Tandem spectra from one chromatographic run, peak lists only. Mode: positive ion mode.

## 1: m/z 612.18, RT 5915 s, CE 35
**DOMINANT (above 50% of base peak)** 355.04 356.07 357.14
**MAJOR (15-50%)** 266.97
**MINOR (4-15%)** 221.13 267.99 269.09 281.13 282.17 283.18 371.04 373.06 578.88 593.43

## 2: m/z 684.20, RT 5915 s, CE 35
**DOMINANT (above 50% of base peak)** 429.04
**MAJOR (15-50%)** 340.99 354.98
**MINOR (4-15%)** 266.94 325.01
**TRACE (below 4%)** 358.89 444.94

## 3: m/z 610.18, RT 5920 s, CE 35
**DOMINANT (above 50% of base peak)** 355.04 356.01 357.01
**MAJOR (15-50%)** 267.09
**MINOR (4-15%)** 221.03 268.01 269.09 281.01 282.14 283.02 370.94 372.93 578.84
**TRACE (below 4%)** 551.23

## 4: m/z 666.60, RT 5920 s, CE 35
**DOMINANT (above 50% of base peak)** 609.35 648.45
**MAJOR (15-50%)** 357.22 493.64 500.99 536.28 541.40 585.58 595.63 599.65 610.17 620.65 630.54 635.39

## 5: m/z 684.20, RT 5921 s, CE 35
**DOMINANT (above 50% of base peak)** 341.05 429.00 430.03
**MAJOR (15-50%)** 342.02 355.01
**MINOR (4-15%)** 281.04 325.02 356.04 358.78
**TRACE (below 4%)** 221.11 250.93 267.04 667.19

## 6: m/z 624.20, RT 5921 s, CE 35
**DOMINANT (above 50% of base peak)** 563.35 605.30
**MAJOR (15-50%)** 355.08 564.35 606.33
**MINOR (4-15%)** 489.50 546.14 547.25 551.52 562.28 565.31 567.40 587.45 592.53

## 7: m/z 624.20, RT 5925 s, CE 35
**DOMINANT (above 50% of base peak)** 563.24 605.25
**MAJOR (15-50%)** 354.99 546.26 564.32 606.32
**MINOR (4-15%)** 275.31 289.31 327.37 534.26 547.27 549.41 577.18
**TRACE (below 4%)** 607.28

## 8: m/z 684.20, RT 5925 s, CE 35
**DOMINANT (above 50% of base peak)** 341.00 428.98 430.06
**MAJOR (15-50%)** 342.09 355.03
**MINOR (4-15%)** 251.01 266.98 325.04 356.02 358.55
**TRACE (below 4%)** 281.08 445.01

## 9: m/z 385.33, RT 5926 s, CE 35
**DOMINANT (above 50% of base peak)** 367.29
**MAJOR (15-50%)** 293.28
**MINOR (4-15%)** 163.06 275.21
**TRACE (below 4%)** 134.99 149.04 237.32 311.21 384.99

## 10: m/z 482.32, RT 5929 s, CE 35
**DOMINANT (above 50% of base peak)** 341.33 464.20
**MINOR (4-15%)** 421.24 433.02 465.09
**TRACE (below 4%)** 283.11

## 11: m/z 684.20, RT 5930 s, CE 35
**DOMINANT (above 50% of base peak)** 341.04 429.06 429.99
**MAJOR (15-50%)** 342.05 355.08
**MINOR (4-15%)** 267.01 325.13 356.02 358.54 666.50
**TRACE (below 4%)** 281.05 444.98 667.48

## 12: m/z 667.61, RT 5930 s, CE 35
**DOMINANT (above 50% of base peak)** 609.32 649.36
**MAJOR (15-50%)** 429.20 607.16 610.35
**MINOR (4-15%)** 218.98 267.04 569.49 580.10 597.31 618.36 625.51 632.02 650.44

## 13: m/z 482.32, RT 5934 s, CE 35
**DOMINANT (above 50% of base peak)** 341.35 464.16
**MINOR (4-15%)** 310.35 420.99 465.27

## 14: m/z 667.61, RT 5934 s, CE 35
**DOMINANT (above 50% of base peak)** 609.36 649.41
**MAJOR (15-50%)** 429.04 610.38
**MINOR (4-15%)** 367.41 415.57 450.68 507.42 582.72 621.30 631.67 636.13 637.59 650.65

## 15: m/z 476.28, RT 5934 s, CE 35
**DOMINANT (above 50% of base peak)** 304.33
**MINOR (4-15%)** 430.28 457.24 458.36
**TRACE (below 4%)** 393.12 404.04 418.34 454.29 460.99

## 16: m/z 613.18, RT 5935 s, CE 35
**DOMINANT (above 50% of base peak)** 356.04 357.08 358.13
**MAJOR (15-50%)** 268.03 269.00 355.05
**MINOR (4-15%)** 221.03 267.06 270.07 282.10 305.32 541.44 594.52 595.42

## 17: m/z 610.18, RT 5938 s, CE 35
**DOMINANT (above 50% of base peak)** 355.00
**MAJOR (15-50%)** 267.05
**MINOR (4-15%)** 221.12 281.15 370.92
**TRACE (below 4%)** 576.79

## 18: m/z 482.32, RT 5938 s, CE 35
**DOMINANT (above 50% of base peak)** 341.32 464.18
**MINOR (4-15%)** 421.09 463.57 465.22
**TRACE (below 4%)** 433.17

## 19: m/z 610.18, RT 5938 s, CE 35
**DOMINANT (above 50% of base peak)** 355.02 356.02
**MAJOR (15-50%)** 266.97
**MINOR (4-15%)** 221.00 267.99 281.05 282.11 370.89
**TRACE (below 4%)** 222.00 371.96 577.89 592.42

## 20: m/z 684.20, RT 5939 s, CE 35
**DOMINANT (above 50% of base peak)** 340.96 428.98
**MAJOR (15-50%)** 355.08
**MINOR (4-15%)** 267.09 281.11 325.08 358.72
**TRACE (below 4%)** 221.08 444.87

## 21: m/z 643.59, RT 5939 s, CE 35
**DOMINANT (above 50% of base peak)** 335.41 625.36
**MAJOR (15-50%)** 336.39
**MINOR (4-15%)** 267.16 334.47 446.25 483.31 512.72 555.93 583.39 585.56 607.48 615.21 626.49

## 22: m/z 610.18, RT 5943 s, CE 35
**DOMINANT (above 50% of base peak)** 355.03
**MAJOR (15-50%)** 266.96
**MINOR (4-15%)** 221.01 281.04 371.02

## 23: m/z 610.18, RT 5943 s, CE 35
**DOMINANT (above 50% of base peak)** 355.07 356.04
**MAJOR (15-50%)** 266.92
**MINOR (4-15%)** 221.05 268.11 281.07 282.16 371.02
**TRACE (below 4%)** 371.98 577.94

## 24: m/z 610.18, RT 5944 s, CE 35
**DOMINANT (above 50% of base peak)** 355.07 356.08 357.02
**MAJOR (15-50%)** 266.96 269.06
**MINOR (4-15%)** 221.08 267.97 281.04 282.07 283.11 371.89 373.01 578.84 593.45

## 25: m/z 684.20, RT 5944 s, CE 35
**DOMINANT (above 50% of base peak)** 341.01 428.97
**MAJOR (15-50%)** 355.12
**MINOR (4-15%)** 266.99 325.06 358.53

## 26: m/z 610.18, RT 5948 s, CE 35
**DOMINANT (above 50% of base peak)** 355.03
**MAJOR (15-50%)** 266.98
**MINOR (4-15%)** 221.03 281.01 370.93

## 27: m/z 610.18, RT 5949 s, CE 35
**DOMINANT (above 50% of base peak)** 355.07 356.02
**MAJOR (15-50%)** 266.90
**MINOR (4-15%)** 221.03 268.00 281.04 282.06 370.95
**TRACE (below 4%)** 371.93 577.90

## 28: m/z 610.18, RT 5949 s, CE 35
**DOMINANT (above 50% of base peak)** 355.09 356.02 356.99
**MAJOR (15-50%)** 267.07 269.01
**MINOR (4-15%)** 221.14 222.16 268.01 281.04 282.07 283.10 370.94 371.95 372.95

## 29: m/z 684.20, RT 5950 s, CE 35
**DOMINANT (above 50% of base peak)** 340.99 428.96
**MAJOR (15-50%)** 355.12
**MINOR (4-15%)** 267.08 325.00 358.79 444.91 665.49
**TRACE (below 4%)** 221.01 281.10

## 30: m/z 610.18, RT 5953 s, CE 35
**DOMINANT (above 50% of base peak)** 355.07 356.05 357.06
**MAJOR (15-50%)** 266.97
**MINOR (4-15%)** 221.09 268.03 269.03 281.09 282.03 283.03 370.96 371.99 372.93
**TRACE (below 4%)** 222.09

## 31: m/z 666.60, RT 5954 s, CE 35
**DOMINANT (above 50% of base peak)** 617.18 648.21
**MAJOR (15-50%)** 321.21 356.11 357.08 358.11 568.42 581.26 599.43 609.41 631.45 635.58 649.20
**MINOR (4-15%)** 595.63

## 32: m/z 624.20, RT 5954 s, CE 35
**DOMINANT (above 50% of base peak)** 355.07 605.24 606.34
**MAJOR (15-50%)** 370.70 525.24 547.08 549.52 563.36 567.34 568.18 576.86 592.50
**MINOR (4-15%)** 564.51 595.62

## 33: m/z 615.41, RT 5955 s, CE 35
**DOMINANT (above 50% of base peak)** 597.33
**MINOR (4-15%)** 261.12 357.10 358.04 359.06 360.08 429.37 447.29 455.12 557.41 579.30 583.20 598.48
**TRACE (below 4%)** 584.23

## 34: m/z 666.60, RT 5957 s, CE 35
**DOMINANT (above 50% of base peak)** 635.05 648.73
**MAJOR (15-50%)** 337.14 568.49 595.02 599.32 602.96 607.26 610.45 612.97 617.57 622.28 630.66 648.01

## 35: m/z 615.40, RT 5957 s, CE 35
**DOMINANT (above 50% of base peak)** 597.30
**MAJOR (15-50%)** 358.02
**MINOR (4-15%)** 299.23 355.13 356.15 357.02 359.15 360.14 377.18 429.28 557.39 579.44 583.33 598.35

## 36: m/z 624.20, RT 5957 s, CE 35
**DOMINANT (above 50% of base peak)** 355.14 563.42 605.44 606.36
**MAJOR (15-50%)** 369.07 549.48 564.48 567.64 588.06
**MINOR (4-15%)** 266.89 550.61 565.46 576.96 607.28

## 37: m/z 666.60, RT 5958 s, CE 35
**DOMINANT (above 50% of base peak)** 649.59
**MAJOR (15-50%)** 311.23 371.42 390.26 432.44 509.39 542.31 600.35 607.35 614.50 625.21 631.24 635.37 648.98

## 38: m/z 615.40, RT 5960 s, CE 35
**DOMINANT (above 50% of base peak)** 597.36
**MINOR (4-15%)** 221.04 261.13 273.23 285.11 357.06 358.00 359.19 363.41 429.33 447.21 557.36 596.74 598.15

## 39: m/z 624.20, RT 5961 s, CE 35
**DOMINANT (above 50% of base peak)** 355.01 605.42
**MAJOR (15-50%)** 369.31 549.45 563.26 567.28 574.47 592.53 606.34
**MINOR (4-15%)** 267.15 311.25 521.39 536.05 550.41

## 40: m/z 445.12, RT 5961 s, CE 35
**DOMINANT (above 50% of base peak)** 427.20 429.04
**MAJOR (15-50%)** 191.07 323.10 341.13 379.42 426.34
**MINOR (4-15%)** 182.95 301.10 395.20 399.39 413.25 416.71 444.87

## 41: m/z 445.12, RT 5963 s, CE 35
**DOMINANT (above 50% of base peak)** 429.13
**MAJOR (15-50%)** 191.95 341.08 426.14
**MINOR (4-15%)** 191.06 192.93 241.14 297.42 333.25 416.10 417.24 421.23 427.35 444.91

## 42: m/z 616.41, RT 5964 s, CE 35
**DOMINANT (above 50% of base peak)** 598.32
**MINOR (4-15%)** 269.11 299.41 308.50 335.32 358.31 359.02 364.36 390.39 430.30 556.65 558.56 567.28 599.21

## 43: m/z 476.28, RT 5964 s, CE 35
**DOMINANT (above 50% of base peak)** 304.30
**MAJOR (15-50%)** 458.27
**MINOR (4-15%)** 218.93 363.45 392.78 422.87 441.56 447.37 449.27 457.46
**TRACE (below 4%)** 274.08 288.09 374.45 459.37

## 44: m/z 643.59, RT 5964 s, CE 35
**DOMINANT (above 50% of base peak)** 335.34 625.38
**MAJOR (15-50%)** 336.28
**MINOR (4-15%)** 268.04 308.28 356.09 419.86 495.48 567.44 583.50 594.51 607.49 608.21 611.23

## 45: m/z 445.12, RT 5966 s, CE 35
**DOMINANT (above 50% of base peak)** 426.47 428.98
**MAJOR (15-50%)** 136.53 190.94 192.05 207.16 255.07 317.47 332.81 371.07 399.86 417.24 427.34 430.36

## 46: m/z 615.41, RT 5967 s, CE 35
**DOMINANT (above 50% of base peak)** 598.35
**MAJOR (15-50%)** 358.23
**MINOR (4-15%)** 309.28 360.30 361.09 375.53 392.59 447.38 448.35 557.39 558.43 580.55 584.24 599.36

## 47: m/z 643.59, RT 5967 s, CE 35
**DOMINANT (above 50% of base peak)** 335.43 625.38
**MAJOR (15-50%)** 336.32 371.08
**MINOR (4-15%)** 429.56 476.14 545.27 555.06 565.24 569.46 583.42 585.40 597.49 600.77

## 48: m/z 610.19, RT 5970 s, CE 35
**DOMINANT (above 50% of base peak)** 355.01
**MAJOR (15-50%)** 266.95
**MINOR (4-15%)** 221.09 281.02 370.99

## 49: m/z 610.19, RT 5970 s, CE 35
**DOMINANT (above 50% of base peak)** 355.04 356.01
**MAJOR (15-50%)** 266.97
**MINOR (4-15%)** 221.02 268.00 281.05 282.15 370.89 372.11 577.85
**TRACE (below 4%)** 222.04 593.53

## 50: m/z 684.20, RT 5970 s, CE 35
**DOMINANT (above 50% of base peak)** 341.08 428.99
**MAJOR (15-50%)** 355.03
**MINOR (4-15%)** 267.07 325.04 358.71 665.44
**TRACE (below 4%)** 445.07

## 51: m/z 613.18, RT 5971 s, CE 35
**DOMINANT (above 50% of base peak)** 356.00 357.00 358.13
**MAJOR (15-50%)** 267.95 269.03 355.02
**MINOR (4-15%)** 267.06 270.08 281.08 282.09 283.16 373.18 579.72 594.36

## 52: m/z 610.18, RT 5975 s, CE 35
**DOMINANT (above 50% of base peak)** 355.02
**MAJOR (15-50%)** 266.98
**MINOR (4-15%)** 221.02 281.14 371.07

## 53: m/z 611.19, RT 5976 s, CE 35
**DOMINANT (above 50% of base peak)** 355.04 356.04
**MAJOR (15-50%)** 266.99
**MINOR (4-15%)** 221.01 268.02 281.03 282.06 370.91

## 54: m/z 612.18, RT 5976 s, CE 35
**DOMINANT (above 50% of base peak)** 355.06 356.06 357.04
**MAJOR (15-50%)** 267.00 269.08
**MINOR (4-15%)** 221.11 268.08 281.06 282.09 283.09 370.96 372.94 578.97 593.44

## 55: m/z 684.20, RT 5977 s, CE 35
**DOMINANT (above 50% of base peak)** 341.01 428.98
**MAJOR (15-50%)** 355.02
**MINOR (4-15%)** 266.99 281.06 324.96 358.63
**TRACE (below 4%)** 444.86 665.42

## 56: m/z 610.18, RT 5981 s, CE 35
**DOMINANT (above 50% of base peak)** 355.00
**MAJOR (15-50%)** 266.95
**MINOR (4-15%)** 220.99 281.04 370.92
**TRACE (below 4%)** 576.81

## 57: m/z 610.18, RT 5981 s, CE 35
**DOMINANT (above 50% of base peak)** 355.06 355.98
**MAJOR (15-50%)** 266.93
**MINOR (4-15%)** 221.08 267.97 281.03 282.12 577.94
**TRACE (below 4%)** 222.06 284.91 370.92 371.95

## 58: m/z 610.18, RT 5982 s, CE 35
**DOMINANT (above 50% of base peak)** 355.04 356.02 357.02
**MAJOR (15-50%)** 267.00 269.02
**MINOR (4-15%)** 221.03 267.97 281.02 282.07 283.11 372.04 373.08 578.86 593.44

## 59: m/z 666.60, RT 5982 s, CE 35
**DOMINANT (above 50% of base peak)** 617.50 648.34 649.23
**MAJOR (15-50%)** 333.11 357.88 581.19 599.41 605.02 610.18 613.28 616.81 622.32 631.61 635.31

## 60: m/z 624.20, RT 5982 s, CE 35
**DOMINANT (above 50% of base peak)** 355.08 605.29 606.45
**MAJOR (15-50%)** 266.99 281.21 531.45 549.33 563.44 567.17
**MINOR (4-15%)** 553.07 565.34 577.33 588.06 592.01

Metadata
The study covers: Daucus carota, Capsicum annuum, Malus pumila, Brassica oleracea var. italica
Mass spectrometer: LTQ-FT (Thermo Fisher Scientific)
Run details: tissue: stalk and floret; isolate: KDRI2022_SE62_KP002; organism: Brassica oleracea var. italica
Data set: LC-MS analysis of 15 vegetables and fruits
